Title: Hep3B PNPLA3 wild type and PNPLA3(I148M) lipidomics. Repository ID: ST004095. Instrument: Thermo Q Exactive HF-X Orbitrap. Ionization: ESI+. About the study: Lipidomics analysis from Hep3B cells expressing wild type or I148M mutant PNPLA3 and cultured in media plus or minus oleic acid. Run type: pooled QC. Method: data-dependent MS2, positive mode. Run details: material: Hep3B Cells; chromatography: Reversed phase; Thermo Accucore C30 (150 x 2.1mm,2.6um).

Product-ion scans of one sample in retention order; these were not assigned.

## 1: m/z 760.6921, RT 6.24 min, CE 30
{"peak_mz": [69.0991,89.0601,133.0857,165.1937,211.0865,218.1786,224.8817,274.0454,302.7820,302.7993,326.7060,355.2995,364.8470,384.3254,401.3521,499.6769,588.4141,688.5558],
 "y": [16,33,20,14,100,12,11,11,18,25,13,12,12,64,18,12,11,14]}

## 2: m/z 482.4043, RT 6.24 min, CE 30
{"peak_mz": [58.9322,89.0600,133.0857,272.8173,285.7246,295.2021,302.7972,333.9450],
 "y": [22,100,80,24,24,27,94,24]}

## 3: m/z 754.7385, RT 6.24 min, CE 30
{"peak_mz": [55.9873,74.0969,143.1858,184.0734,188.0954,219.1011,302.7835,302.8041,377.1078,381.3824],
 "y": [55,76,58,73,57,57,95,100,51,97]}

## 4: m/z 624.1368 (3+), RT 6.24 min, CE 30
{"peak_mz": [144.7722,154.9643,185.8185,199.4695,215.0533,292.9571,407.0412,460.7877,482.6009,561.9766,630.9970,664.7718,697.8398,764.9596,914.7303,1034.2838,1157.4060,1767.6232],
 "y": [34,31,32,32,100,41,41,34,37,36,40,38,39,42,39,47,43,46]}

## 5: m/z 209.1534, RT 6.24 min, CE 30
{"peak_mz": [67.9422,84.9602,149.0231,209.1533],
 "y": [23,27,58,100]}

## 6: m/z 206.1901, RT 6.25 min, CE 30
{"peak_mz": [74.8976,77.0151,96.9436,178.1310,183.0382,188.1065,206.1902],
 "y": [7,8,7,8,8,10,100]}

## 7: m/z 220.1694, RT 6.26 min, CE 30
{"peak_mz": [122.0647,143.8149,152.1965,220.1691],
 "y": [8,8,8,100]}

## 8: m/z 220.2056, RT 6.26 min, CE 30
{"peak_mz": [70.0544,106.9224,180.0183,202.1581,220.2057],
 "y": [11,9,10,8,100]}

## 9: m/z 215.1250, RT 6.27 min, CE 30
{"peak_mz": [66.9914,92.0876,143.0851,155.0699,192.0428,215.1253],
 "y": [14,11,10,12,17,100]}

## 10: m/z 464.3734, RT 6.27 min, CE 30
{"peak_mz": [74.0969,149.0231,201.9777,302.7981,424.2585],
 "y": [56,35,31,100,29]}

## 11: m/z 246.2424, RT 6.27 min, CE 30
{"peak_mz": [70.0655,84.9600,106.9965,112.0144,118.0279,166.9391,213.9975,246.2423],
 "y": [14,18,13,14,13,17,23,100]}

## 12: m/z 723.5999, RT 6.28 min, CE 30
{"peak_mz": [53.9320,63.0050,64.0196,71.9760,91.1044,93.0624,104.0339,302.7788,302.7990,482.7578,535.5088,617.0859,723.5997],
 "y": [4,4,4,4,4,4,4,7,9,4,5,4,100]}

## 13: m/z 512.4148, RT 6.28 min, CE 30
{"peak_mz": [50.9256,62.0511,89.0601,91.1277,118.0003,133.0859,213.0249,221.0224,222.7405,246.2725,302.7887,434.3350,491.5354],
 "y": [33,38,100,31,27,95,34,31,27,37,55,35,37]}

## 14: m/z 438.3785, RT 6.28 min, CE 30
{"peak_mz": [71.0892,98.0491,133.0860,183.8823,184.9513,245.7964,262.8883],
 "y": [37,36,100,42,41,39,48]}

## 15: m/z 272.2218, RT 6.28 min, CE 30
{"peak_mz": [53.6050,114.6668,211.5396,214.6577,214.6688,222.1686,226.6423,229.6354,246.6619,268.4099],
 "y": [34,34,36,67,100,37,31,34,34,33]}

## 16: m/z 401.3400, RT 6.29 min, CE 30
{"peak_mz": [72.9974,75.0184,77.9206,84.9480,210.1443,212.0406,212.0504,222.2599,231.2835,265.7209,302.7969,344.0702,401.3421],
 "y": [12,14,14,14,13,22,100,12,13,15,22,13,33]}

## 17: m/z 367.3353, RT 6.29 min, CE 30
{"peak_mz": [57.9199,58.9110,147.0775,161.8792,166.7983,183.1586,187.9902,302.7856,302.8022,346.0907,367.3360],
 "y": [73,76,71,79,70,77,85,100,85,77,81]}

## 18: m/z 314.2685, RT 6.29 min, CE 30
{"peak_mz": [63.9480,73.0817,151.8262,154.9812,218.7522],
 "y": [89,84,93,100,95]}

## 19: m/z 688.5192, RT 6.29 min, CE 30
{"peak_mz": [53.9634,66.0760,86.0762,89.0600,133.0855,140.8924,171.1058,206.9021,263.9201,302.7836,302.8047,333.6772,345.0988,422.3430,531.2812],
 "y": [28,26,29,100,66,28,25,26,30,96,53,36,38,29,28]}

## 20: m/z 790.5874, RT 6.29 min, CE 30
{"peak_mz": [89.0602,104.8640,133.0854,175.1680,214.8876,302.7924,371.2436,404.3813,527.6634,767.6561],
 "y": [100,25,44,24,46,30,24,23,23,27]}

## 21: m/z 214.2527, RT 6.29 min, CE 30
{"peak_mz": [58.9628,110.9473,122.8346,123.9417,191.0235,214.2526],
 "y": [10,12,12,12,86,100]}

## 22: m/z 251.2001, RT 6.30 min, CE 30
{"peak_mz": [59.0497,71.0832,122.0897,211.7498,227.9079,251.2002],
 "y": [100,36,48,40,46,45]}

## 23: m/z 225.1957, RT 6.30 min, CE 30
{"peak_mz": [54.2502,65.5897,80.2598,100.1122,106.7067,119.0790,131.6035,169.2268,194.5704,212.4173,212.4296,225.1957],
 "y": [13,14,13,30,13,14,16,15,13,69,34,100]}

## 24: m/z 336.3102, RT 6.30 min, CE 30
{"peak_mz": [61.9938,135.0803,214.0183,249.7890,278.7824,306.8016],
 "y": [35,25,100,30,29,31]}

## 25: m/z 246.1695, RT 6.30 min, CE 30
{"peak_mz": [61.9818,84.9600,143.1081,169.0853,215.1457],
 "y": [32,40,26,41,100]}

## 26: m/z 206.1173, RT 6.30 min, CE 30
{"peak_mz": [65.9387,104.9324,206.1174],
 "y": [14,13,100]}

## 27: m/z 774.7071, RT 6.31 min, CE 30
{"peak_mz": [62.0457,74.0969,124.8810,128.0060,279.3308,291.2001,302.7858,302.8014,383.8741,401.3502,445.0850,473.7511,474.1885,538.5137,629.5746,640.9184],
 "y": [15,100,15,14,15,15,23,16,16,16,18,15,16,15,15,18]}

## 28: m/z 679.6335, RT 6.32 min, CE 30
{"peak_mz": [78.0687,100.1121,141.9305,153.8875,193.9190,214.8881,302.7931,381.3825,431.2402,444.4842,470.5527,534.1682],
 "y": [38,39,32,39,34,100,36,46,30,35,34,39]}

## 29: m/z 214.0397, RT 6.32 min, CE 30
{"peak_mz": [172.8041,191.0235,205.0258,214.0390],
 "y": [11,100,13,19]}

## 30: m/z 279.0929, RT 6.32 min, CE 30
{"peak_mz": [70.9854,149.0237,151.9532,244.2684,279.0927],
 "y": [6,23,7,8,100]}

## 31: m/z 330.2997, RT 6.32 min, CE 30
{"peak_mz": [70.9071,117.8810,127.1235,140.9691,277.1476,302.7906],
 "y": [68,68,55,53,68,100]}

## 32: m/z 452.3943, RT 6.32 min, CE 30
{"peak_mz": [50.9818,73.9351,86.1076,89.0598,133.0856,133.8282,300.7213,302.7949,357.1472,369.9911,423.7623],
 "y": [51,51,50,73,91,52,58,100,53,54,51]}

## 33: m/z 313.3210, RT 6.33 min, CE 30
{"peak_mz": [107.0209,109.8454,120.1351,129.0624,135.8704,137.8322,142.1589,172.1691,175.1077,214.1534,214.1651,288.2524,291.9243,313.3209],
 "y": [25,23,27,28,26,26,66,69,23,57,100,25,23,93]}

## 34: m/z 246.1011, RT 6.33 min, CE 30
{"peak_mz": [58.0641,67.8869,97.0363,111.9999,165.1098,213.0290],
 "y": [82,100,100,93,95,91]}

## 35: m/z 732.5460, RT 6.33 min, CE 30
{"peak_mz": [80.0932,89.0601,181.1672,249.2904,302.7880,307.1066,395.0780,607.2626,639.8118,657.9163,701.1620],
 "y": [26,73,24,23,100,25,28,27,32,28,51]}

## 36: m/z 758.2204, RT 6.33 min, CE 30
{"peak_mz": [85.9905,128.9088,177.2166,299.0628,302.7951,410.7134,703.4662,703.5251,743.4545],
 "y": [17,16,16,17,100,20,31,25,23]}

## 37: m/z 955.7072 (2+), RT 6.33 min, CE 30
{"peak_mz": [142.8127,148.7460,164.1087,192.2743,192.3530,215.2754,215.2856,585.1713,585.2626,735.9132,744.0805,1355.2188],
 "y": [25,31,31,31,25,29,100,29,29,33,35,37]}

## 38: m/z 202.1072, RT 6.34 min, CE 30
{"peak_mz": [58.0717,70.9835,74.0930,122.0447,126.0217,145.1134,149.0957,159.9341,167.1063,170.1176,179.0063,195.9487],
 "y": [8,7,7,9,8,9,16,8,35,11,100,8]}

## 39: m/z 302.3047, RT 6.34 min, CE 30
{"peak_mz": [55.9685,174.1277,265.9056,302.3048],
 "y": [14,14,16,100]}

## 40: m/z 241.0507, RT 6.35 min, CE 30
{"peak_mz": [72.9376,89.9311,125.9056,161.9099,177.0076,191.0235,213.2607,241.0502],
 "y": [18,17,16,15,45,16,100,30]}

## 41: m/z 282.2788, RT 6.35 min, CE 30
{"peak_mz": [53.9640,59.0065,259.1256,267.7954],
 "y": [100,86,83,99]}

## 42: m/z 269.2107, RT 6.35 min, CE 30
{"peak_mz": [111.1236,167.0670,228.2322,246.0746,251.1982],
 "y": [76,73,100,79,79]}

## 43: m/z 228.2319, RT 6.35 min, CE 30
{"peak_mz": [87.9308,99.8563,101.0747,106.8487,116.8987,149.0597,164.0967,168.0659,169.1407,173.8701,205.0389,228.2317],
 "y": [9,9,10,12,10,13,12,13,12,10,24,100]}

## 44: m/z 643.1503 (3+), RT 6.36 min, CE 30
{"peak_mz": [193.2110,214.1840,258.4437,297.3930,398.4695,452.6826,1189.8843,1319.6968,1518.2289,1610.9373],
 "y": [28,100,24,27,27,34,29,30,33,36]}

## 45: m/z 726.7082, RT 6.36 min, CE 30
{"peak_mz": [61.9901,73.0898,277.1749,381.3817,399.7750,441.1304,500.3935,544.7875,645.6230,688.6680,704.6436],
 "y": [69,47,59,100,51,65,65,54,69,56,66]}

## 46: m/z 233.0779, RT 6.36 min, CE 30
{"peak_mz": [62.0060,190.8096,204.1164,213.1873,233.0783],
 "y": [24,15,15,100,29]}

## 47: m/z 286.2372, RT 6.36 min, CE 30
{"peak_mz": [52.2931,59.4947,59.7043,61.3615,69.4901,70.5260,72.0155,76.6487,87.5460,99.8441,106.7027,118.3446,121.2265,153.0080,213.7355,213.7471,259.6878,273.5812],
 "y": [46,52,43,47,44,44,48,47,47,40,45,45,41,42,83,100,49,45]}

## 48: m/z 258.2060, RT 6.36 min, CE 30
{"peak_mz": [53.5248,59.0957,59.8423,73.7726,81.8614,119.7553,121.6976,133.6811,147.4809,172.9827,187.8253,214.0246,214.6581],
 "y": [24,28,26,22,26,22,24,23,27,25,24,25,100]}

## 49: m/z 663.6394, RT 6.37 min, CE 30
{"peak_mz": [100.1122,215.1416,215.1536,295.1535,302.7854,302.8041,346.4066,364.3562,365.4465,371.7976,381.3829,419.2603,485.9579,547.3918,575.5851,627.1635],
 "y": [50,50,21,15,26,16,15,32,15,16,100,16,14,16,15,16]}

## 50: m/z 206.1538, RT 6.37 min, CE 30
{"peak_mz": [84.0943,93.0133,155.9938,183.0373,188.1074,206.1537],
 "y": [5,6,5,10,6,100]}

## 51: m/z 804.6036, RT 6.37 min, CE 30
{"peak_mz": [56.9899,60.0742,89.0600,91.0890,162.1517,232.1100,267.7674,291.2534,302.7899,321.7013,423.8521,486.5909,516.0009,527.4750],
 "y": [67,74,100,54,68,72,54,64,97,62,63,76,73,66]}

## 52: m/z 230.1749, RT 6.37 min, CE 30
{"peak_mz": [51.7840,53.6598,64.2281,65.5068,74.1881,77.6858,81.1079,84.2396,98.3930,104.9836,117.1671,117.5940,137.4116,145.4667,159.6213,176.7236,214.6582],
 "y": [24,29,24,26,25,26,28,33,29,30,27,24,24,27,28,25,100]}

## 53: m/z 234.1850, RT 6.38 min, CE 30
{"peak_mz": [53.9780,61.8887,73.0290,101.1300,134.1787,188.0911,216.1368,234.1847],
 "y": [7,7,15,7,9,10,9,100]}

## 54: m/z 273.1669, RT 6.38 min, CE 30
{"peak_mz": [60.9994,201.8484,211.8971,215.0719,215.0838,273.1668],
 "y": [12,11,11,23,20,100]}

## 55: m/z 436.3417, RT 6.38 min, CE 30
{"peak_mz": [62.0598,153.0080,211.1669,302.7859,314.0798],
 "y": [17,12,100,24,10]}

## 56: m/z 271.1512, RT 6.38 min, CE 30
{"peak_mz": [53.9448,61.9830,71.0863,81.0842,271.1514],
 "y": [53,62,52,57,100]}

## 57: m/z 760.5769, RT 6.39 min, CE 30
{"peak_mz": [89.0601,133.0862,185.1646,214.9481,214.9592,225.7822,225.9572,280.2982,301.7950,302.7857,307.3224,336.7178,352.9875,396.0892,442.8245,580.5166],
 "y": [100,41,33,59,67,27,31,31,32,56,35,30,31,33,36,31]}

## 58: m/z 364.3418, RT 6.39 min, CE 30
{"peak_mz": [100.9746,104.0329,122.8420,159.8320,239.9405,302.7885,302.8073],
 "y": [81,67,80,69,69,100,67]}

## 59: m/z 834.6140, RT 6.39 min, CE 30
{"peak_mz": [89.0599,133.0855,187.2241,214.0563,315.2371,320.0212,373.3233,381.2133,420.4902,431.6540,660.0832,770.3326],
 "y": [33,41,26,100,31,31,29,28,31,29,30,32]}

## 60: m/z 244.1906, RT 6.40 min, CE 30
{"peak_mz": [58.6724,63.7652,68.1124,77.2691,96.3556,129.4624,213.8919,213.9042,235.3096],
 "y": [35,36,34,31,31,37,100,56,34]}

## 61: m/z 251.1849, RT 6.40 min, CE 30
{"peak_mz": [54.9570,59.0497,195.0746,204.8914,231.1542],
 "y": [36,100,39,43,33]}

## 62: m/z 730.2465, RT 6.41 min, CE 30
{"peak_mz": [57.0665,62.0215,139.0891,267.7125,302.7888,311.7206,516.7536,533.2394,686.9213],
 "y": [72,74,63,63,100,64,66,69,82]}

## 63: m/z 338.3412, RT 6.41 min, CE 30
{"peak_mz": [54.9389,85.0282,108.8645,152.8670,214.9761,214.9866,222.9340,246.0188,256.2629,276.8906,338.3407],
 "y": [36,38,40,40,100,73,47,47,96,37,98]}

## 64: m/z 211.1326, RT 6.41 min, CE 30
{"peak_mz": [68.0018,83.8988,123.0804,128.0190,128.8402,135.1004,136.0930,147.0500,149.0535,149.0593,151.0750,193.1593,211.1328],
 "y": [17,20,48,91,20,17,17,36,19,100,32,20,51]}

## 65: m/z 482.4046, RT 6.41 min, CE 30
{"peak_mz": [60.9244,75.9063,89.0600,133.0856,146.9749,282.2252,302.7924,313.3609,326.9157,423.3743],
 "y": [18,18,100,73,19,17,97,17,17,22]}

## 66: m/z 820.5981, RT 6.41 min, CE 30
{"peak_mz": [57.0386,89.0601,112.9757,169.9627,260.1682,302.7932,395.8011,757.8037],
 "y": [64,83,63,74,78,76,69,100]}

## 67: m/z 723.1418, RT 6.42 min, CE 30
{"peak_mz": [63.9375,72.8794,99.9917,115.1053,302.7919,638.3330],
 "y": [35,30,37,30,100,41]}

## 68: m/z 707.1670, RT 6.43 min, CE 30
{"peak_mz": [58.8932,80.9540,96.1293,264.0415,302.7876,374.9931,651.6985,700.9803],
 "y": [65,74,71,92,100,76,66,86]}

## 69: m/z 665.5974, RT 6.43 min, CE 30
{"peak_mz": [123.9685,145.0700,205.8055,215.0082,215.1384,215.1501,302.7887,302.8097,320.8251,458.9980,465.9815,598.7043,601.2877],
 "y": [46,49,51,52,90,100,62,48,62,65,57,56,53]}

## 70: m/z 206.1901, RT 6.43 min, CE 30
{"peak_mz": [51.9310,61.9855,160.0961,183.0009,183.0376,203.2265,206.1900],
 "y": [7,7,8,8,8,8,100]}

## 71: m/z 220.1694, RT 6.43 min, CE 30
{"peak_mz": [158.7988,220.1691],
 "y": [7,100]}

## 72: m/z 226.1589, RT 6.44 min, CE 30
{"peak_mz": [89.0042,126.0500,143.9579,161.9691,226.1586],
 "y": [9,8,10,23,100]}

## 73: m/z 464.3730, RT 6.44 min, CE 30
{"peak_mz": [76.9330,80.0249,88.9021,90.9607,135.9827,208.7862,225.9665,259.1048,302.7820,302.8019,431.9448],
 "y": [45,43,45,41,45,48,43,44,100,79,50]}

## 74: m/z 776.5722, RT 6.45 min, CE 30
{"peak_mz": [89.0601,133.0858,283.7868,302.7891,304.7909,548.0859],
 "y": [100,70,43,56,48,54]}
